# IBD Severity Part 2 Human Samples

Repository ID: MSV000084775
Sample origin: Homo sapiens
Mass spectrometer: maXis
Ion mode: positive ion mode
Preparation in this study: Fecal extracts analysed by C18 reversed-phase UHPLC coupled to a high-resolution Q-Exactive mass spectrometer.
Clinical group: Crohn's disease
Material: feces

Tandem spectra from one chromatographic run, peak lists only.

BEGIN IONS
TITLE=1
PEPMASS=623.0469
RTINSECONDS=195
331.953 7
351.961 7
393.972 14
413.976 10
415.974 15
455.987 15
457.982 4
475.994 16
477.989 32
540.007 100
541.007 10
558.016 29
END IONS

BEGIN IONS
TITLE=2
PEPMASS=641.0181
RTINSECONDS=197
213.126 100
602.021 94
639.370 64
END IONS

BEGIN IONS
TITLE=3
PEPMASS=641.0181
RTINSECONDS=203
90.976 25
226.956 23
602.026 100
641.013 23
END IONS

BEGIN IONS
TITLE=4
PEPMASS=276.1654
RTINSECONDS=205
70.066 4
103.057 7
118.065 5
120.081 100
121.085 4
131.131 5
132.103 5
219.082 4
228.956 4
235.076 6
247.075 10
263.070 10
264.073 5
265.090 12
266.104 4
END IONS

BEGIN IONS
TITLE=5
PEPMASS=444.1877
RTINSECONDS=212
72.081 2
114.057 2
155.025 2
187.016 3
190.085 6
215.141 3
241.038 6
281.074 2
336.798 2
409.142 3
412.126 20
413.130 10
427.035 2
427.150 100
428.152 29
429.159 4
END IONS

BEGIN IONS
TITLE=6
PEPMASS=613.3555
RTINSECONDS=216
80.947 31
214.122 100
272.159 57
367.172 32
412.815 31
END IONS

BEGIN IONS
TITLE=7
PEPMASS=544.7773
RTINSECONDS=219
136.076 6
163.062 5
215.138 4
347.000 3
371.119 4
398.214 4
535.760 100
536.261 48
536.761 19
537.269 8
537.764 4
538.282 3
END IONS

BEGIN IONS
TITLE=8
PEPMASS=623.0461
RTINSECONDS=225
125.992 6
269.940 5
289.945 5
290.929 5
291.943 5
331.953 8
351.960 7
373.964 5
393.971 19
413.978 13
415.972 13
455.990 14
457.984 6
475.996 22
477.990 36
540.006 100
541.011 12
558.018 31
END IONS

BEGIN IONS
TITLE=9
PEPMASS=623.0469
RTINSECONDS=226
289.944 6
331.955 10
351.960 8
373.968 7
393.972 18
395.970 5
413.981 12
415.970 13
455.990 22
457.982 6
475.993 21
477.990 38
478.990 4
540.006 100
541.008 9
558.018 36
END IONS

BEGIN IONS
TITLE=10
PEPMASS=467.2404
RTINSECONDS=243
110.072 12
120.080 11
130.070 12
132.083 5
134.061 15
150.056 100
151.061 10
152.073 16
153.070 6
155.051 6
159.090 11
249.101 14
263.125 12
281.126 35
291.114 6
301.099 7
301.154 20
302.153 6
316.165 8
318.121 6
356.850 5
401.764 7
END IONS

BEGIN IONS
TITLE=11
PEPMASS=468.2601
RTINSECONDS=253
99.987 6
110.073 13
150.055 9
156.078 15
179.096 4
211.123 4
271.143 8
285.159 28
323.225 5
327.345 4
343.168 22
344.175 100
345.178 27
382.174 5
398.065 4
END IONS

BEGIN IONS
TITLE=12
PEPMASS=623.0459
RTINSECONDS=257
269.937 5
289.944 6
329.963 7
331.952 9
351.960 9
353.955 5
391.977 6
393.971 21
395.967 4
413.979 12
415.972 13
455.986 15
475.992 15
477.989 38
478.991 5
540.006 100
541.011 12
558.016 32
END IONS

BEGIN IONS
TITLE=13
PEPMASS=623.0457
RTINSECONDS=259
331.956 5
351.962 6
352.947 4
393.971 13
413.976 11
415.973 13
455.987 13
457.986 6
475.992 13
477.990 40
478.991 4
540.007 100
541.007 13
558.016 30
END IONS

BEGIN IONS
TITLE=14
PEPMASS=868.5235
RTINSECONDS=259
237.136 100
253.144 100
END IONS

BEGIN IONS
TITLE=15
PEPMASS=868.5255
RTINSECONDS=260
642.358 85
693.164 100
END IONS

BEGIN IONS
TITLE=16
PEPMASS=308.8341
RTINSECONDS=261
68.049 3
79.021 3
85.028 3
92.050 20
93.060 4
99.057 3
108.044 54
109.047 3
154.062 7
155.069 11
156.012 66
156.077 100
157.014 3
157.047 3
157.080 7
172.073 4
218.023 14
228.890 3
245.103 19
246.105 3
END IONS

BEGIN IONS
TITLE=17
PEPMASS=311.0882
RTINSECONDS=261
65.040 6
80.049 4
92.050 44
93.055 6
99.056 3
108.045 77
109.048 7
110.061 4
124.053 2
125.060 2
126.066 4
127.050 6
141.053 12
154.062 13
155.069 5
156.012 25
156.077 100
157.016 3
157.051 3
157.080 9
158.077 3
173.059 14
218.022 5
230.081 5
245.102 8
END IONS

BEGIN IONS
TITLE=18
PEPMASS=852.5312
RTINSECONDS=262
355.045 100
622.037 44
695.831 55
END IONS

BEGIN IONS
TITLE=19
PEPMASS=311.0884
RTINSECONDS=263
65.040 6
68.050 3
80.050 6
92.050 42
93.053 6
99.056 2
108.045 73
109.048 3
110.061 2
124.051 3
127.052 4
141.054 18
154.061 13
155.069 7
156.011 24
156.077 100
157.081 5
158.007 3
172.049 2
173.059 9
218.022 6
230.079 2
245.103 8
END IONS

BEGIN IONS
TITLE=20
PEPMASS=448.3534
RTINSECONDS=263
69.035 3
100.076 5
128.072 16
140.107 4
161.134 5
255.208 5
273.218 6
341.234 3
413.338 3
428.310 5
429.317 3
430.333 100
431.336 24
432.340 5
END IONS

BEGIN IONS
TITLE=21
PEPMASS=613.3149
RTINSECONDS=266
190.083 4
202.081 9
313.157 6
321.157 10
325.163 8
343.168 8
365.147 100
366.152 38
367.167 10
446.255 5
479.178 4
489.224 4
490.235 19
491.249 6
571.317 4
END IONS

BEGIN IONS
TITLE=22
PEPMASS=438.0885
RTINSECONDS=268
170.967 12
187.075 5
197.058 5
211.999 10
228.029 5
234.999 4
247.050 10
249.052 8
256.135 6
257.995 5
262.993 100
263.997 17
264.989 41
265.992 7
275.138 5
318.112 4
349.033 9
350.031 8
END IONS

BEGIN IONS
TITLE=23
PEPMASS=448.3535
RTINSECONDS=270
100.075 6
128.071 32
129.076 4
130.066 2
140.106 3
156.102 3
161.134 15
255.209 6
256.217 2
273.224 6
430.332 100
431.335 27
432.346 3
END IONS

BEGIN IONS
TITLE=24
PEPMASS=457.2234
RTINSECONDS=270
99.988 21
123.044 31
162.920 21
178.064 19
180.105 25
187.102 63
188.146 46
189.149 21
204.104 40
205.112 70
206.121 18
218.117 80
224.071 100
252.098 20
281.129 24
383.187 20
411.205 25
END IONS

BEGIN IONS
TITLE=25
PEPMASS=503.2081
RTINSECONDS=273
85.029 9
97.028 3
121.101 2
127.039 7
145.050 8
191.039 2
255.211 3
261.028 3
263.061 15
272.066 10
279.041 2
303.040 3
321.052 2
341.142 2
350.149 2
363.060 3
399.167 12
399.669 7
400.172 2
408.172 3
422.170 100
422.672 46
423.080 2
423.173 15
423.675 4
431.177 7
431.678 3
501.240 3
END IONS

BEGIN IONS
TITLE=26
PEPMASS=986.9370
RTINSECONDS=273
145.050 8
163.060 12
289.096 4
319.226 29
320.233 6
325.113 100
326.117 19
481.286 13
487.163 36
488.171 6
503.195 14
503.698 12
529.114 3
531.128 3
643.335 8
649.206 4
687.290 3
746.268 6
805.401 5
829.353 4
849.341 5
905.389 11
905.883 6
906.392 6
920.552 3
938.710 3
984.470 6
END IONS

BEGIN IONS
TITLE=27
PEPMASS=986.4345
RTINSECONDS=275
163.065 21
319.226 18
325.113 100
326.118 50
487.167 54
649.219 24
909.794 21
984.471 22
END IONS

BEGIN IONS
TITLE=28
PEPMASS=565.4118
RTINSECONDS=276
265.028 75
309.105 100
423.765 84
441.138 83
441.366 91
512.359 83
END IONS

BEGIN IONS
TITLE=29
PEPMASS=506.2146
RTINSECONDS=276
121.101 11
145.050 23
149.137 6
159.122 6
161.132 6
191.039 7
255.212 8
261.031 11
263.057 12
272.066 18
273.024 6
273.222 9
279.036 12
291.047 5
299.865 6
301.216 19
321.054 8
349.071 7
363.060 10
399.172 14
399.447 7
405.068 7
422.170 100
422.673 52
423.088 6
423.175 26
424.674 8
432.173 6
503.194 45
503.257 9
503.319 5
503.700 36
504.194 11
504.260 8
504.707 6
END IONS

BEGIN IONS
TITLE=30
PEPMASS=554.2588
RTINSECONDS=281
305.142 12
332.219 11
485.254 12
500.208 33
518.222 14
536.235 100
537.237 63
538.217 11
END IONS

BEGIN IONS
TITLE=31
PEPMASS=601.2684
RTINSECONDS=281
143.085 20
425.227 100
426.225 39
518.035 22
540.570 21
554.246 35
555.243 25
556.264 31
584.248 22
END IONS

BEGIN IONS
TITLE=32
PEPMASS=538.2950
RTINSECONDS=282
123.117 6
148.005 100
149.006 6
150.001 9
291.153 4
319.236 6
320.242 6
337.259 10
359.236 18
360.233 6
377.246 8
395.257 54
396.262 30
413.267 45
414.261 8
431.271 5
481.253 5
484.251 61
485.255 28
486.231 4
486.259 7
502.262 47
503.267 8
520.268 21
521.274 13
522.268 7
536.230 6
END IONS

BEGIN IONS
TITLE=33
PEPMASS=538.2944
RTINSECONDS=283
91.062 4
123.120 5
133.110 5
148.004 100
149.004 6
150.002 8
166.009 5
327.179 5
337.252 8
338.259 5
359.238 13
360.242 5
377.252 7
378.252 7
395.253 24
396.255 10
413.267 31
415.268 4
431.280 4
456.071 4
462.457 4
481.267 7
484.254 74
485.249 13
486.258 6
487.242 4
502.263 48
503.260 18
520.269 19
521.279 6
536.338 5
END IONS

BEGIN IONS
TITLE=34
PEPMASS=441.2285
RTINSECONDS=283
95.088 13
107.049 46
127.064 35
133.151 14
160.111 14
172.111 26
177.072 15
187.099 100
188.106 12
188.150 39
205.109 67
206.113 22
208.078 98
209.078 14
218.118 71
240.916 12
265.132 11
331.214 12
391.117 15
395.213 24
396.219 20
424.205 15
END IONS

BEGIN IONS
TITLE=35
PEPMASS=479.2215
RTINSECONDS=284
91.055 3
103.054 3
117.071 4
167.087 7
181.102 4
182.099 8
195.118 2
210.093 7
211.113 14
212.116 2
222.106 4
224.084 9
238.124 100
239.126 20
250.123 4
268.134 55
269.134 8
432.175 4
449.199 5
450.202 2
451.201 2
END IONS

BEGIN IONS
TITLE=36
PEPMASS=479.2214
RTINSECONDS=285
91.055 5
103.054 2
117.070 5
167.087 5
181.102 4
182.098 12
183.102 3
195.117 3
206.073 2
210.092 9
211.113 20
212.117 3
222.103 3
224.085 8
226.082 3
238.123 100
239.127 18
250.123 4
268.134 45
269.136 6
432.175 3
449.202 3
END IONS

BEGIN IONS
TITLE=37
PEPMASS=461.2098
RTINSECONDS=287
167.087 17
177.044 5
195.082 5
201.047 32
202.049 5
206.075 20
208.066 9
222.092 7
224.084 100
225.088 14
226.083 34
353.247 6
432.173 30
433.180 12
END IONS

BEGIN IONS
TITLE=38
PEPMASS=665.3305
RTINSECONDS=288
86.100 7
228.149 6
503.261 100
504.268 28
622.029 16
623.033 13
END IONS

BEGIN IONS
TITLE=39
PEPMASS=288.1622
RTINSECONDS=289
74.932 4
84.958 4
157.104 6
159.076 5
165.069 41
166.077 100
167.083 8
175.115 4
193.074 8
201.048 61
202.052 10
203.043 24
224.128 4
END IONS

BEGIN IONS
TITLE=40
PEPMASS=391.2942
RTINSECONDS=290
93.069 11
95.085 16
105.071 21
107.087 27
109.101 10
119.085 28
121.102 11
131.084 9
133.102 24
135.117 12
143.086 12
145.101 41
147.117 37
157.102 10
159.117 28
161.134 16
171.116 19
173.133 15
175.150 9
183.118 8
185.132 16
199.149 19
201.164 11
207.139 11
213.164 29
215.180 11
227.178 11
241.194 12
254.201 8
259.170 10
261.188 12
313.218 8
319.242 9
337.251 25
355.265 100
356.266 27
END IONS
